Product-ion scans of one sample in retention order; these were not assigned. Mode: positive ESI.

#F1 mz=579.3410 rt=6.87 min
207.0688;6714
251.0960;8180
302.1786;3941
302.6842;4469
324.1676;4697
332.1445;4090
394.4430;10000
480.2616;3865
480.3499;4621
549.7458;4090

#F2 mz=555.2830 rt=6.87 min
207.0686;1344
216.0798;1003
265.1115;1401
295.1268;1136
295.1979;927
305.0992;1003
353.0040;2368
411.0461;3844
469.0790;10000
518.3293;1534

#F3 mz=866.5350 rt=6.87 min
89.0657;1624
134.0961;1499
177.1173;1759
436.1442;1891
437.1425;10000
437.1621;1987
438.1375;1260
623.8205;1766
849.5052;4700
850.5219;1493

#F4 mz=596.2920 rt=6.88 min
213.2067;3960
229.0659;4296
329.1354;3960
409.1967;5636
414.3051;5170
511.1490;4106
512.1668;5571
539.2586;3625
555.2371;3489
590.7592;10000

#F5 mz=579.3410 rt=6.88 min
114.0938;6347
275.1306;6666
279.0981;10000
311.1476;6347
362.1682;6508
417.2054;6666
445.1852;6347
462.2796;6666
519.3822;8254
535.4271;9046

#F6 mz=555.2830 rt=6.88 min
207.0719;1099
352.9991;1526
382.2719;1323
393.0304;1195
411.0335;2428
411.0574;1452
469.0763;10000
469.0994;5713
511.2749;1085
528.2792;1471

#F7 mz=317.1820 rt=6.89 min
123.1174;3271
149.0971;6359
159.0782;3853
163.1122;3517
175.1118;10000
189.1306;3485
197.1426;4928
215.1438;3150
253.1927;4265
271.2031;6161

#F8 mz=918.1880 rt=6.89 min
413.1332;1431
425.0602;1124
487.0500;4766
487.0711;3601
488.0547;4863
489.0511;10000
489.0871;1749
900.1693;2213
901.1756;1035
918.1871;6133

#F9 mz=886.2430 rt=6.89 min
453.1151;3245
454.1207;5742
454.1465;1578
455.0925;647
455.1241;10000
456.1187;2637
810.1767;2600
811.1548;653
811.1760;855
868.2369;852

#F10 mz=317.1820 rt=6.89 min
79.0555;6229
123.0527;4399
149.0933;5381
163.1152;5728
175.1071;5773
175.1192;7315
197.1319;7404
215.1433;10000
253.1955;7843
256.1885;4166

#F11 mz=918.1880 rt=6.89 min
414.0242;1248
487.0361;1335
487.0607;3950
488.0561;10000
489.0432;7319
489.0678;7778
677.2086;1266
900.1677;3984
901.1617;1396
918.1887;6772

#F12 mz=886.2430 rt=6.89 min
453.1191;5737
454.1212;6050
455.1223;10000
455.1400;3457
456.1248;4622
809.1668;954
810.1732;2688
811.1619;960
811.1872;1080
886.2445;3948

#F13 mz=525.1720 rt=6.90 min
203.0782;608
217.0946;698
247.0698;8408
261.0845;10000
287.1026;2418
301.1169;2198
301.1287;634
324.9877;678
368.9720;3979
427.0132;2150

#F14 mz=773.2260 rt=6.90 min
207.0687;498
469.0825;10000
470.0884;1516
475.0985;370
639.1331;2598
639.1572;1401
640.1479;1858
681.1578;781
711.2197;366
773.2371;7515

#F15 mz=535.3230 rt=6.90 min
221.0860;4496
239.1895;4588
241.1087;4496
258.1571;4679
284.0500;3854
408.2459;4679
436.8001;5412
476.2743;3945
494.2638;3854
526.2872;10000

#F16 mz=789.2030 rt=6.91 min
368.9721;2046
427.0156;10000
485.0451;9428
485.0624;8186
486.0583;3680
487.0428;2303
771.1649;2408
771.2054;4189
772.1985;3000
789.2001;2460

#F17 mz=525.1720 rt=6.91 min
217.0926;679
247.0688;7426
261.0848;10000
262.0894;1075
287.1024;3457
301.1166;4562
302.1193;523
368.9721;3713
400.0235;605
427.0179;1468

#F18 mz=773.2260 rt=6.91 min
469.0837;10000
470.0859;1953
470.1089;948
577.8212;682
627.1472;542
639.1295;2688
639.1547;2861
640.1321;906
681.1548;641
773.2349;8809

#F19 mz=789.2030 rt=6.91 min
368.9817;2346
427.0009;2498
427.0158;5943
428.0153;2243
485.0507;10000
486.0607;1851
771.1943;2170
771.2200;1680
772.1886;1785
789.2090;4166

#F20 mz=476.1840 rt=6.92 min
179.9982;2742
189.0052;2820
208.0346;2175
212.0063;10000
217.0354;2003
240.0384;6416
268.0665;3882
268.0799;2386
296.1024;1002
423.0139;947

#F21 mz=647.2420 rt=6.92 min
325.1070;2954
343.1103;8711
367.1055;3730
395.1106;2583
403.1367;6553
453.1449;6040
513.1649;10000
514.1723;2651
587.2374;4299
647.2413;3220

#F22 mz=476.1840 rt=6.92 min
180.0010;2104
181.9945;1082
189.0037;2457
208.0313;2413
212.0096;10000
240.0400;6421
268.0683;3625
268.0825;1520
296.1016;1273
343.1068;1163

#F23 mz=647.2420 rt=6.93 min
343.0972;3287
343.1110;10000
395.1027;7676
403.1273;7108
453.1489;2722
485.1826;2695
513.1673;7315
529.2023;3417
587.2374;3640
647.2474;2609

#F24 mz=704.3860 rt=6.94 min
101.1095;7652
310.1679;5187
310.1815;5469
395.2481;9731
411.2139;5063
455.2335;7822
482.2429;10000
535.9633;5433
625.2643;6912
625.7188;5677

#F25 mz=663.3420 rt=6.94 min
224.0536;6046
237.0749;7033
469.0771;6371
517.1636;7092
541.0882;5790
541.1512;10000
560.2859;6814
590.3004;6371
620.4888;7033
654.9943;9232

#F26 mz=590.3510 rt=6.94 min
338.2704;4457
355.1832;4858
385.2697;5422
385.2945;3173
417.2682;3092
438.3370;5783
483.3491;3694
484.3435;10000
531.3558;5114
590.3436;5673

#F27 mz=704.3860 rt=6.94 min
191.1364;2073
310.1720;3076
310.1864;1555
333.1236;1970
489.2726;2039
505.2121;1934
564.4020;2039
645.3386;2245
686.3730;2143
704.3824;10000

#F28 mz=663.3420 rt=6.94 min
173.0954;4558
207.0662;6557
237.0836;5432
356.2306;3519
363.0350;3680
498.1886;3519
515.2018;3920
527.3868;10000
606.4670;6159
645.2774;3529

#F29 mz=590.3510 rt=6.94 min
86.0995;6819
339.2748;6514
367.2635;5981
367.2761;8306
417.2748;5833
438.3399;7509
484.3400;8352
484.3530;8440
485.3568;10000
530.3525;8199

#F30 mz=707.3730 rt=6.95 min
100.1166;7561
386.1536;5699
474.2290;7912
528.2567;6513
607.2883;5932
631.1587;8142
647.3220;8608
649.4781;10000
680.3839;6980
702.0388;6047

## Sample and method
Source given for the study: cover crops
Preparation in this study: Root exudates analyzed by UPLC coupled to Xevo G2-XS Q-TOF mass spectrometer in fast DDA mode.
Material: root exudate
Project: CoverCrop RootExudates LCMS/MS DDA
